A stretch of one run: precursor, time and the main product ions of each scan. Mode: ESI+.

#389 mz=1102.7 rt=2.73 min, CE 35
**Top (above 70% of base peak)** 666.3	665.3
**High (30-70%)** 1044.2	1084.6
**Mid (10-30%)** 648.3	647.3	486.4
**Low (below 10%)** 608.2	989.3	893.3	339.1	607.2	892.2	485.3

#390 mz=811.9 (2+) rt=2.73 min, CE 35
**Top (above 70% of base peak)** 736.7	680.7	737.5
**Mid (10-30%)** 1165.5	723.0	679.9	666.2	788.9	1222.5	667.0	1166.5	1164.4	1066.3	793.5

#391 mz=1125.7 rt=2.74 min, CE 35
**Top (above 70% of base peak)** 1067.5
**High (30-70%)** 1066.7
**Mid (10-30%)** 1107.6
**Low (below 10%)** 996.6	1068.6	1106.7	1039.6	865.4	1097.5	995.7

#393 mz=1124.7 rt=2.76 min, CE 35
**Top (above 70% of base peak)** 1066.6
**Mid (10-30%)** 1065.6	1106.5
**Low (below 10%)** 1067.6	995.6	1105.6	1038.5	994.6	1096.4	864.4

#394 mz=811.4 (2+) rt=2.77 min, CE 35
**Top (above 70% of base peak)** 736.6
**High (30-70%)** 680.5
**Mid (10-30%)** 737.5	679.7	666.1	722.8	788.2	1165.5	1164.5	1222.5	793.4
**Low (below 10%)** 1066.4	728.0	1065.4

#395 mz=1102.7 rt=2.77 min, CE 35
**Top (above 70% of base peak)** 666.3	665.2
**High (30-70%)** 1084.6
**Mid (10-30%)** 1044.4	648.3	647.2	486.4	485.4	893.4	1043.7
**Low (below 10%)** 608.4	607.2	892.2	339.3

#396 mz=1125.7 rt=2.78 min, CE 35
**Top (above 70% of base peak)** 1067.5
**High (30-70%)** 1066.5
**Mid (10-30%)** 1107.6
**Low (below 10%)** 1106.6	1068.7	996.5	995.8	1039.6

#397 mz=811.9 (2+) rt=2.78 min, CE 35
**Top (above 70% of base peak)** 737.2
**High (30-70%)** 680.7	680.1
**Mid (10-30%)** 738.0	666.6	1166.5	723.1	788.8	1165.4	736.4	681.4	794.5
**Low (below 10%)** 723.9	1223.6

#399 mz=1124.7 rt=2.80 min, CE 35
**Top (above 70% of base peak)** 1066.5
**Mid (10-30%)** 1065.5	1106.5
**Low (below 10%)** 995.5	1105.6	1067.5	1038.5	994.5	1096.6	864.5

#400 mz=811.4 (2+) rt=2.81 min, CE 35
**Top (above 70% of base peak)** 736.6
**High (30-70%)** 680.0
**Mid (10-30%)** 666.0	1164.4	722.6	788.1	680.9	737.4	1165.4	1221.5
**Low (below 10%)** 1065.4	1222.5	793.1	727.9

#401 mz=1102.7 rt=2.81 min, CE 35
**Top (above 70% of base peak)** 666.2	665.3
**High (30-70%)** 1084.6	648.3
**Mid (10-30%)** 1044.0	647.2	486.4	607.3	485.3	892.4	339.3	608.2
**Low (below 10%)** 1044.8	989.1

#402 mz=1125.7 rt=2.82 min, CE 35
**Top (above 70% of base peak)** 1067.5
**Mid (10-30%)** 1107.5
**Low (below 10%)** 1068.6	996.6	1039.6	1097.5	995.7

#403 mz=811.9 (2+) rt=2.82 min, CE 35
**Top (above 70% of base peak)** 737.4	736.7
**High (30-70%)** 680.9	680.1	666.4
**Mid (10-30%)** 788.7	1165.5	723.2	1166.4	1164.5	793.6	1222.5	1066.3	1223.5

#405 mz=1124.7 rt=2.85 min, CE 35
**Top (above 70% of base peak)** 1066.6
**High (30-70%)** 1065.7
**Mid (10-30%)** 1106.6
**Low (below 10%)** 995.5	1067.5	1038.6	1105.5	864.4	994.6	1096.6

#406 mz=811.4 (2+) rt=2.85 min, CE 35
**Top (above 70% of base peak)** 736.7
**High (30-70%)** 680.1
**Mid (10-30%)** 680.9	1165.4	737.5	722.9	788.4	666.6	1222.5	1164.4	665.8
**Low (below 10%)** 1166.4	1221.5	1066.5

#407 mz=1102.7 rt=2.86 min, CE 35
**Top (above 70% of base peak)** 666.3
**High (30-70%)** 665.2	1084.6	1044.3
**Mid (10-30%)** 647.3	648.2	486.3	485.3	608.3
**Low (below 10%)** 487.2	339.3	892.2	893.2	607.3

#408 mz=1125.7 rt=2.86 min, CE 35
**Top (above 70% of base peak)** 1067.6
**High (30-70%)** 1066.9
**Mid (10-30%)** 1107.6	1068.6	996.5	1039.7
**Low (below 10%)** 1065.9	1106.7	865.5	864.4	995.5	1097.6	1108.6

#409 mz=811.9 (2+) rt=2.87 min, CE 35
**Top (above 70% of base peak)** 737.4	736.7	680.2
**High (30-70%)** 681.0	666.7	723.0
**Mid (10-30%)** 1165.5	788.9	1166.5	1066.4	1222.5	793.6	1223.5	788.3

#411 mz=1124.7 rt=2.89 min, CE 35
**Top (above 70% of base peak)** 1066.6
**Mid (10-30%)** 1065.7	1106.6	1067.6
**Low (below 10%)** 995.6	1105.7	1038.5	1096.6	864.4

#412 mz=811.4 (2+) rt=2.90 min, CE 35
**Top (above 70% of base peak)** 736.9	680.1	736.3
**High (30-70%)** 666.1
**Mid (10-30%)** 1164.4	722.7	788.1	1165.4	680.9	1221.5	1065.4	1222.6	793.5
**Low (below 10%)** 727.6

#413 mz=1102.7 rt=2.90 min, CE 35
**Top (above 70% of base peak)** 666.3
**High (30-70%)** 665.2	1084.4
**Mid (10-30%)** 1044.4	647.2	648.3	486.2	608.3	892.3	487.3	485.2
**Low (below 10%)** 893.3	607.3	504.3

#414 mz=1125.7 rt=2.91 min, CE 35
**Top (above 70% of base peak)** 1067.6
**High (30-70%)** 1107.5
**Mid (10-30%)** 1066.8
**Low (below 10%)** 996.5	1068.5	1039.6	1108.6

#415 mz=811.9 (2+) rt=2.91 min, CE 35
**Top (above 70% of base peak)** 736.7	680.2	737.6
**High (30-70%)** 680.9	723.1
**Mid (10-30%)** 1165.5	666.2	788.3	789.0	1222.5	1164.5	1166.4	1066.4	666.8

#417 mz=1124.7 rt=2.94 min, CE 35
**Top (above 70% of base peak)** 1066.6
**Mid (10-30%)** 1065.6	1106.6
**Low (below 10%)** 1067.5	1105.6	995.6	1038.5	994.5

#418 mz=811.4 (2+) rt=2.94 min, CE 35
**Top (above 70% of base peak)** 736.6	680.1
**Mid (10-30%)** 666.1	722.6	1164.5	737.5	1165.4	788.5	681.0
**Low (below 10%)** 1221.4	1065.3	1222.5	787.8	728.0

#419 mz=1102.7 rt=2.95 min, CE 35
**Top (above 70% of base peak)** 666.3	665.3
**High (30-70%)** 1044.2	1084.5
**Mid (10-30%)** 647.3	648.4	486.2	608.2	485.2	893.2
**Low (below 10%)** 607.2	504.2	892.4	746.4

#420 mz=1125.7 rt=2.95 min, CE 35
**Top (above 70% of base peak)** 1067.6
**High (30-70%)** 1107.6
**Mid (10-30%)** 1066.9
**Low (below 10%)** 1068.6	996.6	1039.6	1097.5	865.5

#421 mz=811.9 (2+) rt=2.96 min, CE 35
**Top (above 70% of base peak)** 736.8	680.2
**High (30-70%)** 737.5	681.0
**Mid (10-30%)** 1165.5	666.2	723.1	789.0	1166.5	666.9	1066.4	1222.5	793.6	1223.5

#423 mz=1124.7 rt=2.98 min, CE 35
**Top (above 70% of base peak)** 1066.6
**Mid (10-30%)** 1065.6	1106.6	1105.8
**Low (below 10%)** 1067.6	995.7	1038.7	994.7	864.5	1096.6

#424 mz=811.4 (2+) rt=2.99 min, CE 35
**Top (above 70% of base peak)** 736.6
**High (30-70%)** 680.0
**Mid (10-30%)** 1164.5	737.5	788.1	666.5	1165.5	722.4	680.9	723.1	665.8	1221.4
**Low (below 10%)** 1222.4	1065.4

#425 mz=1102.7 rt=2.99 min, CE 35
**Top (above 70% of base peak)** 666.4
**High (30-70%)** 665.3	1084.6	1044.3
**Mid (10-30%)** 648.2	486.3	647.3	485.2	893.4	1084.0
**Low (below 10%)** 892.5	608.2	891.7	487.2

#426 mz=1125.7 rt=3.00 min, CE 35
**Top (above 70% of base peak)** 1067.6
**High (30-70%)** 1107.5
**Mid (10-30%)** 1066.7
**Low (below 10%)** 1068.5	996.6	1039.6	1097.5

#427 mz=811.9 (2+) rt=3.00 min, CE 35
**Top (above 70% of base peak)** 736.7	680.2
**High (30-70%)** 737.5	681.0
**Mid (10-30%)** 666.2	1165.5	722.8	793.5	788.2	1222.5	1164.4	1166.5	666.9	1066.4

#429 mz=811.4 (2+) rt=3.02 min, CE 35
**Top (above 70% of base peak)** 736.6
**High (30-70%)** 680.0
**Mid (10-30%)** 1164.5	788.1	666.5	737.4	1165.5	665.8	723.0	1221.5	1065.4
**Low (below 10%)** 722.3	681.0	1222.5

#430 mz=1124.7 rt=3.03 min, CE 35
**Top (above 70% of base peak)** 1066.5
**Mid (10-30%)** 1065.6	1106.6
**Low (below 10%)** 1067.6	995.5	1038.6	1105.6	864.4

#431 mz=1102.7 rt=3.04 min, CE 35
**Top (above 70% of base peak)** 666.3	665.2
**High (30-70%)** 1084.4	1044.4	648.3
**Mid (10-30%)** 647.2	486.3	485.2	607.2	339.2	608.2
**Low (below 10%)** 892.2	372.2	745.7

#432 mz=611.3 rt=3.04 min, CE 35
**Top (above 70% of base peak)** 449.2	398.2
**High (30-70%)** 448.2	397.2
**Mid (10-30%)** 578.2	450.2	399.2	195.1	366.3	437.2
**Low (below 10%)** 369.3	236.2	196.2	436.2

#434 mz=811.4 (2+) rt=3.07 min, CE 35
**Top (above 70% of base peak)** 736.5
**High (30-70%)** 680.1
**Mid (10-30%)** 737.4	1164.5	722.6	788.0	1165.5	680.9	666.5	665.8	1221.5
**Low (below 10%)** 793.1	1222.5	1065.4

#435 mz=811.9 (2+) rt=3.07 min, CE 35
**Top (above 70% of base peak)** 737.0
**High (30-70%)** 680.2
**Mid (10-30%)** 680.9	1165.5	666.2	788.3	1166.5	1164.6	789.0
**Low (below 10%)** 666.9	723.5	722.7	737.9	1222.5

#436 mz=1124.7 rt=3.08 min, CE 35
**Top (above 70% of base peak)** 1066.6
**High (30-70%)** 1065.6
**Mid (10-30%)** 1106.6	1105.6
**Low (below 10%)** 995.6	1067.6	994.5	1038.6	1037.6	863.4

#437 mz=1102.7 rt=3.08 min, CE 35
**Top (above 70% of base peak)** 666.2	665.2
**High (30-70%)** 1044.3	1084.5
**Mid (10-30%)** 647.2	648.3	486.3	485.4
**Low (below 10%)** 608.2	607.1	893.3	892.3	504.2	487.3

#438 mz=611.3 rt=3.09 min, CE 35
**Top (above 70% of base peak)** 449.2	398.2
**High (30-70%)** 448.2	397.2
**Mid (10-30%)** 450.2	578.3	399.2	195.1	437.2	366.2
**Low (below 10%)** 369.2	196.1	236.1	577.7

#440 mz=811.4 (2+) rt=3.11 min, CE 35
**Top (above 70% of base peak)** 736.5	680.0
**Mid (10-30%)** 1164.5	737.4	1165.4	723.0	666.4	665.8	681.0	788.5	1221.5
**Low (below 10%)** 1065.4	722.3	1222.5

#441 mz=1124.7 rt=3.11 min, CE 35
**Top (above 70% of base peak)** 1066.6
**High (30-70%)** 1065.7
**Mid (10-30%)** 1106.6
**Low (below 10%)** 995.5	1067.5	1105.7	1038.6	994.7	1096.5

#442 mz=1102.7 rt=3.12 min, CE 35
**Top (above 70% of base peak)** 666.2
**High (30-70%)** 665.2	1084.5
**Mid (10-30%)** 1044.3	648.3	486.3	647.2	485.4	893.2	607.1
**Low (below 10%)** 608.3	892.4	971.2	989.4

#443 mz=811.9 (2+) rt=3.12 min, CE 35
**Top (above 70% of base peak)** 737.4	736.7
**High (30-70%)** 681.0	680.2	666.6
**Mid (10-30%)** 723.0	788.7	1165.4	1166.5	1222.5	1164.5
**Low (below 10%)** 1066.4	1223.5	794.0

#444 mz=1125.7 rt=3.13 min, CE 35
**Top (above 70% of base peak)** 1067.6
**High (30-70%)** 1066.9	1107.5
**Low (below 10%)** 1068.6	1039.6	996.6	1065.8	996.0	1097.6	900.4	1108.6	865.5

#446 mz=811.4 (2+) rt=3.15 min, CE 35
**Top (above 70% of base peak)** 736.6	680.1
**Mid (10-30%)** 666.0	1164.5	722.6	1165.5	737.4	680.9	788.5	1221.5
**Low (below 10%)** 1065.4	787.8	1222.5	793.1

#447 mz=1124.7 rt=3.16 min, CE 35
**Top (above 70% of base peak)** 1066.5
**High (30-70%)** 1065.5
**Mid (10-30%)** 1106.6	1105.6
**Low (below 10%)** 995.5	994.5	1067.6	1038.6	1037.6	864.5	1096.6

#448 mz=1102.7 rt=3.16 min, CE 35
**Top (above 70% of base peak)** 666.3
**High (30-70%)** 665.3	1084.5
**Mid (10-30%)** 1044.3	647.1	648.2	486.3	607.3	892.3
**Low (below 10%)** 339.1	485.2	893.4	860.4	515.2

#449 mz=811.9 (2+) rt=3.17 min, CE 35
**Top (above 70% of base peak)** 680.4	737.4	736.7
**Mid (10-30%)** 1165.5	667.0	723.5	1166.5	789.0	666.2	681.4	722.7	1066.5	1223.5	1164.4

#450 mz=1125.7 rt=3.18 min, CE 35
**Top (above 70% of base peak)** 1067.6
**Mid (10-30%)** 1107.6	1066.7
**Low (below 10%)** 1068.7	1039.6	996.6	1097.5

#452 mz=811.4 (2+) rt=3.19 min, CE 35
**Top (above 70% of base peak)** 736.5
**High (30-70%)** 680.5	679.8
**Mid (10-30%)** 666.1	1164.5	722.6	788.1	737.4	1165.4	1221.5
**Low (below 10%)** 1065.3	1222.5	793.5	727.6

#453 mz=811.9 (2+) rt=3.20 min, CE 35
**Top (above 70% of base peak)** 737.4
**High (30-70%)** 680.8	736.7	680.1
**Mid (10-30%)** 788.6	1165.4	1166.4	794.0	1223.4	667.0	666.2	723.4	1164.4	681.6

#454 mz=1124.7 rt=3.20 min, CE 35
**Top (above 70% of base peak)** 1066.6
**High (30-70%)** 1106.5
**Mid (10-30%)** 1065.7	1067.6
**Low (below 10%)** 995.5	1038.6	1107.7	1096.6	864.4

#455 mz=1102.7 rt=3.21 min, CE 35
**Top (above 70% of base peak)** 666.3
**High (30-70%)** 665.3	1084.6
**Mid (10-30%)** 648.3	1044.6	647.2	486.3	485.3
**Low (below 10%)** 608.4	971.5	607.4	1044.0	339.1	504.2

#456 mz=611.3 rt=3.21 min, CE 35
**Top (above 70% of base peak)** 449.2	398.2
**High (30-70%)** 448.1	397.2
**Mid (10-30%)** 578.3	450.2	195.1	366.2	399.2	437.1
**Low (below 10%)** 369.1	236.3	365.3	196.2

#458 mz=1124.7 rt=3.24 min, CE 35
**Top (above 70% of base peak)** 1066.6
**Mid (10-30%)** 1106.5	1065.7
**Low (below 10%)** 1067.6	995.5	1038.6

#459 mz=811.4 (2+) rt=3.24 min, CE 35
**Top (above 70% of base peak)** 736.5
**High (30-70%)** 679.7
**Mid (10-30%)** 680.3	666.1	1164.5	1165.5	737.4	788.0	723.0	680.9
**Low (below 10%)** 1222.5	1221.4	722.3	793.1

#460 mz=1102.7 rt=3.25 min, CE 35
**Top (above 70% of base peak)** 666.3	665.3
**High (30-70%)** 1084.5
**Mid (10-30%)** 648.3	1044.4	647.2	486.2	893.4	485.3
**Low (below 10%)** 487.1	608.3	892.3	607.2	339.2

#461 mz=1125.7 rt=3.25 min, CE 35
**Top (above 70% of base peak)** 1067.5
**High (30-70%)** 1066.8
**Mid (10-30%)** 1107.6
**Low (below 10%)** 1068.6	996.5	1039.6	1066.0	1106.9	1097.6	1108.6	995.7

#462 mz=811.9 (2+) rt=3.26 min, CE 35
**Top (above 70% of base peak)** 737.5	736.7	680.2
**High (30-70%)** 681.0	1165.5
**Mid (10-30%)** 788.7	666.6	793.8	722.8	1166.4	1066.4	723.4	1223.5	1222.5

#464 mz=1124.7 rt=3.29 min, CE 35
**Top (above 70% of base peak)** 1066.6
**High (30-70%)** 1106.5
**Mid (10-30%)** 1065.7
**Low (below 10%)** 1067.5	995.6	1038.6	1105.5	864.4	1096.6

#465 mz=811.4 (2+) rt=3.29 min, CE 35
**Top (above 70% of base peak)** 736.9
**High (30-70%)** 680.4	736.2
**Mid (10-30%)** 666.1	679.8	1165.5	788.2	1164.5	722.6	1222.5	1221.5
**Low (below 10%)** 727.9	793.2	1066.4

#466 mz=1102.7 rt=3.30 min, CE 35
**Top (above 70% of base peak)** 666.3	665.2
**High (30-70%)** 1084.6	1044.3
**Mid (10-30%)** 648.3	486.2	647.4	485.2	608.2	892.5
**Low (below 10%)** 607.2	893.4	487.3	504.3

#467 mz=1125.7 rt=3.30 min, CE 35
**Top (above 70% of base peak)** 1067.6
**High (30-70%)** 1066.7
**Mid (10-30%)** 1107.6
**Low (below 10%)** 996.5	1068.6	1106.6	1039.6	995.5	1065.6	1097.6	1108.5	865.5

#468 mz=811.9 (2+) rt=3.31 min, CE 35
**Top (above 70% of base peak)** 737.0
**High (30-70%)** 680.2
**Mid (10-30%)** 680.9	666.2	723.5	722.8	1165.5
**Low (below 10%)** 788.9	788.3	1166.5	737.9	666.8	793.6	1164.6

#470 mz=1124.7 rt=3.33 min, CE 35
**Top (above 70% of base peak)** 1066.5
**High (30-70%)** 1065.5
**Mid (10-30%)** 1106.6	1105.5
**Low (below 10%)** 995.5	1067.6	994.5	1038.6	1037.5	864.4	863.4	1096.5

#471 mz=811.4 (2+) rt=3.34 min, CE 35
**Top (above 70% of base peak)** 736.6
**High (30-70%)** 680.0
**Mid (10-30%)** 666.1	1164.4	722.6	1165.4	737.4	681.0	788.5
**Low (below 10%)** 1222.5	1065.4	1221.5	787.8	727.7

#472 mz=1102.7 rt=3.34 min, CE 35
**Top (above 70% of base peak)** 666.3	665.2
**High (30-70%)** 1084.4
**Mid (10-30%)** 1044.2	648.2	647.2	486.3	485.4	339.2
**Low (below 10%)** 504.1	487.2	607.4	860.5	971.1

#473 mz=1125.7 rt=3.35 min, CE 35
**Top (above 70% of base peak)** 1067.6
**Mid (10-30%)** 1066.7	1107.7
**Low (below 10%)** 996.6	1107.1	1068.6	1039.5

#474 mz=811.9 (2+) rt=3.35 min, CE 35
**Top (above 70% of base peak)** 736.7	737.4
**High (30-70%)** 680.2	681.0
**Mid (10-30%)** 788.6	1165.5	666.2	722.8	667.0	1166.5	1222.5	723.5	1066.4	1164.5

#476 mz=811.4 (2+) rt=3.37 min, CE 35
**Top (above 70% of base peak)** 736.5
**High (30-70%)** 680.4	679.7
**Mid (10-30%)** 737.4	666.5	1164.4	723.0	1165.5	787.9	665.8	788.5	1222.5
**Low (below 10%)** 1221.5	1066.4

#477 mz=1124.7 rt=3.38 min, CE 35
**Top (above 70% of base peak)** 1066.5
**High (30-70%)** 1065.5
**Mid (10-30%)** 1106.5
**Low (below 10%)** 1105.6	995.5	1067.5	1038.5	994.5	864.4	863.4	1037.5

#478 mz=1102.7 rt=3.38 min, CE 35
**Top (above 70% of base peak)** 666.3	665.2
**High (30-70%)** 1084.6
**Mid (10-30%)** 1044.5	648.4	485.2	647.2	486.3	607.2	608.3
**Low (below 10%)** 893.4	505.2	339.1	989.4

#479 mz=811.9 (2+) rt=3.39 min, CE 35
**Top (above 70% of base peak)** 736.7	680.2
**High (30-70%)** 737.5	680.9
**Mid (10-30%)** 666.2	1165.4	722.7	788.3	1222.5	1166.5	1164.4	667.0	723.5	793.6

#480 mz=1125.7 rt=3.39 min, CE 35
**Top (above 70% of base peak)** 1067.6
**High (30-70%)** 1066.8
**Mid (10-30%)** 1107.6
**Low (below 10%)** 996.5	1068.6	1039.6	1106.8	1097.6	995.6	1065.9

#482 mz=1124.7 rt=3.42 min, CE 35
**Top (above 70% of base peak)** 1066.5
**Mid (10-30%)** 1106.6	1065.6
**Low (below 10%)** 1067.6	995.5	1038.5	864.4	1096.5	1105.7

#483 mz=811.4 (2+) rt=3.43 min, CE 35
**Top (above 70% of base peak)** 736.9
**High (30-70%)** 680.3
**Mid (10-30%)** 1165.5	666.1	788.3	722.7
**Low (below 10%)** 1164.5	1222.5	1066.5	1221.6	789.0	727.8	995.3	1359.5

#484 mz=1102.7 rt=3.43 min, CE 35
**Top (above 70% of base peak)** 666.3
**High (30-70%)** 665.2	1084.6	1044.2
**Mid (10-30%)** 648.3	486.3	647.2	485.3	339.1
**Low (below 10%)** 892.6	535.9	608.3	607.4	989.2

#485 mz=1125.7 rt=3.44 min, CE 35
**Top (above 70% of base peak)** 1067.5
**Mid (10-30%)** 1107.5	1066.7
**Low (below 10%)** 1068.5	996.6	1039.6	865.5	996.0	1097.8

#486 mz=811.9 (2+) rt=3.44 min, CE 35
**Top (above 70% of base peak)** 737.4	736.7
**High (30-70%)** 680.9	680.1
**Mid (10-30%)** 788.6	1165.5	666.2	1166.4	722.7	666.9	723.5	1222.5	794.0	1164.5

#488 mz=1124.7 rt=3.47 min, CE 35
**Top (above 70% of base peak)** 1066.6
**High (30-70%)** 1065.6
**Mid (10-30%)** 1106.6	1105.5
**Low (below 10%)** 995.5	1067.5	1038.5	994.6	864.4	1096.7

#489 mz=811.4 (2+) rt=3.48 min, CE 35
**Top (above 70% of base peak)** 736.6	680.1
**Mid (10-30%)** 666.1	737.4	1164.5	722.6	1165.5	788.0	681.0	1221.5	1222.4
**Low (below 10%)** 1065.3	793.2	1066.4

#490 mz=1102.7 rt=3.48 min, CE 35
**Top (above 70% of base peak)** 666.3	665.3
**High (30-70%)** 1084.5	1044.4
**Mid (10-30%)** 648.2	486.3	647.3	608.3	892.3
**Low (below 10%)** 339.3	835.3	504.3	598.1	893.4

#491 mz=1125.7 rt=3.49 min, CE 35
**Top (above 70% of base peak)** 1067.6
**Mid (10-30%)** 1107.6	1066.7
**Low (below 10%)** 996.5	1068.6	1039.5	865.4	1097.6	1063.7

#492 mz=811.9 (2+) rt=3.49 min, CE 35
**Top (above 70% of base peak)** 737.0
**High (30-70%)** 680.2
**Mid (10-30%)** 680.9	723.0	1165.5	666.2	667.0
**Low (below 10%)** 1222.5	1164.6	788.2	789.0	737.9	681.5	1166.4

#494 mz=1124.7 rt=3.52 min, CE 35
**Top (above 70% of base peak)** 1066.6
**High (30-70%)** 1065.7
**Mid (10-30%)** 1106.6
**Low (below 10%)** 1067.6	995.5	1105.7	1038.6	1096.6	864.4

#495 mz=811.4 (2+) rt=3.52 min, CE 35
**Top (above 70% of base peak)** 736.6
**High (30-70%)** 680.0
**Mid (10-30%)** 666.1	722.7	1165.4	737.4	1164.4	788.0	680.9
**Low (below 10%)** 1221.5	1222.5	1065.3	793.1	1066.4

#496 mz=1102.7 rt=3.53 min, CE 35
**Top (above 70% of base peak)** 666.2
**High (30-70%)** 665.2	1084.5
**Mid (10-30%)** 648.3	485.3	486.3	1044.6	647.4	339.2	608.2	892.4
**Low (below 10%)** 607.2	1044.0	632.2

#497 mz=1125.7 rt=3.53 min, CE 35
**Top (above 70% of base peak)** 1067.5
**High (30-70%)** 1066.5
**Mid (10-30%)** 1107.6
**Low (below 10%)** 1106.7	1068.5	996.5	1039.6	1097.6	995.7

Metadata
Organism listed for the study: Spinacia oleracea
Acquired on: LTQ-FT (Thermo Fisher Scientific)
This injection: cultivar: Kurohaminstarland; tissue: leaf; treatment: UV cut film
Repository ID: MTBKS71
